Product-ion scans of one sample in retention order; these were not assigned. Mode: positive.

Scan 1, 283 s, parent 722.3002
mz = np.array([722.3038,641.7783,641.2763,595.3953,560.7493,560.2476,525.1143,415.3230,372.1805,349.0737,345.0911,344.0862,279.0414,272.0636,263.0617,200.0454,145.0530])
h = np.array([61,8,10,5,12,11,10,8,8,14,6,100,8,11,30,6,9])

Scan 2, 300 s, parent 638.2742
mz = np.array([638.2662,635.3793,617.3700,593.2785,592.2633,564.2340,563.2416,517.2392,463.2266,406.2073,343.1770,317.1569,310.0927,309.0949,308.0913,306.0784,288.0654,287.1944,286.1889,285.1875,283.1698,243.1371,233.0593,232.0465,231.0416,180.0493,179.0487,177.0322,162.0225,147.0665,145.0618,131.0463,130.0521,129.0578,127.0402,85.0300])
h = np.array([10,8,6,8,19,5,5,5,9,7,5,13,5,5,48,19,17,5,6,40,10,5,18,5,8,5,60,100,11,11,5,6,17,6,5,5])

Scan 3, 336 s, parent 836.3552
mz = np.array([565.2341,312.1209,296.1150,295.1142,294.1105])
h = np.array([2,13,2,17,100])

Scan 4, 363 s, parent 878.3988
mz = np.array([593.2625,457.1927,456.6912,327.1399,326.1367,310.1320,309.1297,308.1264])
h = np.array([3,2,4,3,14,2,19,100])

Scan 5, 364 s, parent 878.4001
mz = np.array([593.2631,327.1400,326.1367,310.1319,309.1294,308.1263])
h = np.array([3,3,13,2,18,100])

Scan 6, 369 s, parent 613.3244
mz = np.array([329.1927,328.1890,320.1245,310.1358,309.1299,308.1266,307.2114,306.2051,286.1457,182.1538,170.1562,153.1285,138.0641,137.0600])
h = np.array([7,39,5,4,20,96,3,11,2,8,2,2,7,100])

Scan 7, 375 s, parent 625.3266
mz = np.array([623.0320,622.0289,558.0167,541.0078,540.0057,477.9879,475.9933,455.9878,393.9721,324.1577])
h = np.array([26,100,5,3,13,5,3,3,3,7])

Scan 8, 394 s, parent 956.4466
mz = np.array([645.2944,353.1556,352.1527,336.1518,335.1451,334.1422])
h = np.array([2,3,12,4,20,100])

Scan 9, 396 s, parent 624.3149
mz = np.array([622.0287,558.0178,540.0061,477.9882,314.1661,313.1630,312.1598,228.0740,227.0706,199.0759,197.0601,169.0654,164.1068,161.0605,112.0761])
h = np.array([91,4,10,4,3,21,100,8,60,7,4,7,4,3,17])

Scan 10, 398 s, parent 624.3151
mz = np.array([622.0284,558.0161,540.0055,477.9886,393.9689,314.1653,313.1630,312.1600,228.0738,227.0704,199.0757,197.0604,169.0650,164.1073,161.0603,141.0695,112.0759])
h = np.array([100,4,10,4,2,2,18,85,7,53,7,4,8,5,2,2,22])

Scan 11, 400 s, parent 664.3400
mz = np.array([662.3334,628.3231,622.0223,610.3105,582.3033,581.3090,580.3040,563.2922,562.2913,457.2252,362.2793,361.2736,353.1714,349.1573,348.1573,339.1766,338.1739,337.0739,334.1400,324.0816,294.0734,276.0634,220.0401,206.1022,203.1814,189.0961,188.0926,170.0836,153.0780,152.0703,145.1022,140.0712,134.0612,124.0761,122.0628,119.0856])
h = np.array([4,13,11,9,4,21,53,9,14,5,20,84,4,6,34,14,100,3,15,3,8,6,6,16,4,4,59,6,3,20,3,14,3,5,9,4])

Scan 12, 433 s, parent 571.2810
mz = np.array([488.1976,487.1943,486.1914,459.1997,458.1967,402.1056,401.1033,374.1109,373.1070,346.1169,345.1132,339.1442,338.1395,337.1645,336.1595,319.0967,315.1058,311.1471,310.1450,286.1448,272.1298,255.0648,251.0710,229.0491,225.0541,202.0584,201.0541,193.1060,192.1032,184.0730,166.1231,166.0868,149.0233,135.0446,112.0765,86.0983])
h = np.array([5,32,100,10,30,6,20,9,35,4,18,9,41,5,28,8,4,8,35,5,3,12,12,3,10,4,31,4,28,32,5,11,4,6,19,6])

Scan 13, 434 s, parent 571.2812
mz = np.array([571.2807,488.1917,487.1968,486.1922,459.2011,458.1972,401.1024,374.1125,373.1079,346.1152,345.1102,339.1460,338.1398,336.1561,319.0970,311.1469,310.1434,289.0923,286.1436,255.0656,251.1749,251.0683,229.0480,225.0551,223.0736,201.0550,193.1077,192.1028,184.0741,166.1187,166.0883,159.0448,140.1089,135.0437,112.0763,86.0978])
h = np.array([6,9,39,100,14,28,17,9,40,5,9,9,39,29,11,7,45,5,9,11,4,8,7,16,4,53,6,32,78,7,19,5,5,11,23,9])

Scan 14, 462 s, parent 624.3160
mz = np.array([622.0291,558.0156,540.0056,477.9894,475.9942,455.9877,393.9706,312.1600,227.0705])
h = np.array([100,4,11,4,2,2,2,2,2])

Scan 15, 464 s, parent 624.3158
mz = np.array([622.0283,558.0169,540.0063,477.9897,475.9943,455.9875,393.9716])
h = np.array([100,4,11,4,2,2,2])

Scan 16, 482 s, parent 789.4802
mz = np.array([787.5996,786.6031,606.5563,605.5558,407.2393,406.2358,185.0767,184.0739])
h = np.array([6,12,3,6,15,52,11,100])

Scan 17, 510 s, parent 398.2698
mz = np.array([398.2693,315.1921,314.1828,313.1774,311.2917,276.2317,175.0747,173.0590,171.0823,166.1215,161.0592,149.0594,145.0679,137.0588,136.0499,135.0444,133.0670,132.0547,131.0505,112.0768,99.0986,98.0966,86.0951,84.0821])
h = np.array([100,2,2,15,2,15,4,3,4,3,11,3,6,3,7,95,3,3,12,8,2,9,7,4])

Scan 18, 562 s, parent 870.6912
mz = np.array([870.6959,867.7411,685.6173,606.5486,305.9813,185.0782,184.0737])
h = np.array([15,2,3,3,2,7,100])

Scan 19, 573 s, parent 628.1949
mz = np.array([430.0877,429.0872,375.0791,373.0856,372.1044,371.1013,361.0259,360.0277,359.0284,358.0705,357.0698,356.0700,355.0691,342.9987,341.0168,303.0208,301.0598,300.0622,299.0620,297.0840,287.0060,286.0125,285.0118,282.0500,281.0508,267.0004,227.0422,226.0470,225.0437,224.0674,223.0643,207.0315,167.0558,149.0423,91.0574,73.0477])
h = np.array([3,11,3,6,8,23,5,9,29,4,18,39,100,2,6,4,10,18,65,8,6,13,44,3,10,9,3,6,26,9,51,4,7,4,5,4])

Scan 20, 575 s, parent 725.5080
mz = np.array([723.6007,723.4912,603.5358,602.5238,601.5181,600.5031,599.5051,598.4598,597.4897,575.5041,337.2733,263.2378,184.0734,148.9987,135.1159,123.1161])
h = np.array([100,18,9,10,25,11,35,5,11,9,8,9,7,23,10,5])

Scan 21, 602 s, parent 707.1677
mz = np.array([707.1683,579.5318,578.5191,577.5204,431.0893,429.0887,374.0912,373.1024,371.0999,362.0274,361.0269,360.0291,359.0288,358.0659,357.0684,356.0711,355.0690,343.0065,303.0186,301.0588,300.0620,299.0627,298.0817,297.0816,287.0121,286.0084,285.0095,283.0454,281.0511,227.0448,226.0425,225.0595,224.0655,223.0641,149.0441,73.0468])
h = np.array([100,2,2,3,5,2,2,4,3,2,9,7,6,6,16,10,13,2,2,7,6,10,2,3,3,4,4,2,2,2,2,6,3,12,2,2])

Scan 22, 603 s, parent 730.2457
mz = np.array([727.9653,727.4700,606.5516,605.5485,604.5454,603.5251,602.5189,601.5173,392.2978,341.2973,339.2922,337.2752,310.3099,265.2547,185.0782,184.0737,183.0445,148.9993,123.1177,121.1016,95.0844])
h = np.array([5,9,16,29,3,12,5,11,3,3,9,5,7,4,4,100,4,5,3,5,4])

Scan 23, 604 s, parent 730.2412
mz = np.array([728.4872,727.9708,727.4728,606.5557,605.5470,604.5372,603.5384,602.5211,601.5198,600.4939,339.2920,265.2546,185.0775,184.0736,183.0413,149.1342,148.9992,121.1041,95.0875])
h = np.array([10,20,18,11,28,4,10,9,18,3,8,7,5,100,7,3,5,4,3])

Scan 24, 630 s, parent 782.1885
mz = np.array([782.1890,780.5597,779.5561,657.5931,654.5597,653.5515,631.5661,432.0910,431.0899,430.0832,375.0796,374.0906,373.1010,372.1017,371.1014,362.0226,361.0270,360.0299,359.0702,359.0304,358.0671,357.0690,356.0694,355.0700,301.0579,300.0629,299.0621,287.0096,285.0087,225.0515,224.0657,223.0631,184.0740,169.0571,167.0544,148.9980])
h = np.array([100,4,7,5,3,3,2,2,4,4,2,3,4,4,4,3,7,7,5,8,7,17,12,11,11,6,8,2,5,4,3,5,11,2,3,7])

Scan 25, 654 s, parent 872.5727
mz = np.array([872.5751,870.6946,869.7238,868.7360,849.5754,649.4150,591.3655,184.0714])
h = np.array([100,8,5,4,4,5,6,19])

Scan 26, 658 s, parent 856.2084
mz = np.array([856.2084,431.0827,415.0270,374.0966,373.1022,372.1037,371.1011,362.0241,361.0233,360.0281,359.0327,358.0705,357.0678,356.0693,355.0727,343.0182,301.0617,300.0635,299.0619,287.0114,285.0082,225.0556,223.0608])
h = np.array([100,9,6,8,8,12,13,6,10,14,12,16,48,24,35,8,9,7,34,7,6,7,11])

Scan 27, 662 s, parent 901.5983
mz = np.array([901.5965,899.6097,842.7183,841.7302,823.5386,765.4915,705.4447,649.4203,591.3649,533.3385,475.2895,258.1631,184.0767])
h = np.array([100,2,3,7,3,4,2,5,3,2,3,2,4])

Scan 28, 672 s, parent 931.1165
mz = np.array([931.1185,929.1490,928.6331,928.1443,907.6228,881.5880,823.5400,707.4547,649.4061,591.3733,533.3336,200.1235,157.1224,99.0843])
h = np.array([100,3,2,3,2,3,3,2,4,4,3,5,3,2])

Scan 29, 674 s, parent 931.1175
mz = np.array([931.1169,929.1476,881.5828,867.7458,823.5319,650.4250,649.4072,591.3730,475.2961])
h = np.array([100,4,3,3,3,3,3,4,4])

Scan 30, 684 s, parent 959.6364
mz = np.array([959.6411,957.6525,957.1713,939.6017,902.7466,881.5836,795.6552,766.4858,707.4576,649.4065,591.3713,475.2959,345.2312,200.1236,117.0915,99.0792])
h = np.array([100,4,4,3,4,3,3,4,4,4,5,4,5,4,3,3])

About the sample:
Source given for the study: food metagenome
Mass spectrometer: maXis
Run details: setting: solid material, frozen; material: Turkey_NFS; method: C18 reverse phase UHPLC, ESI positive, Bruker maXis impact HD; extract: ethanol-water (19:1)
Project: GFOP - Food - Beverage - Data set 1
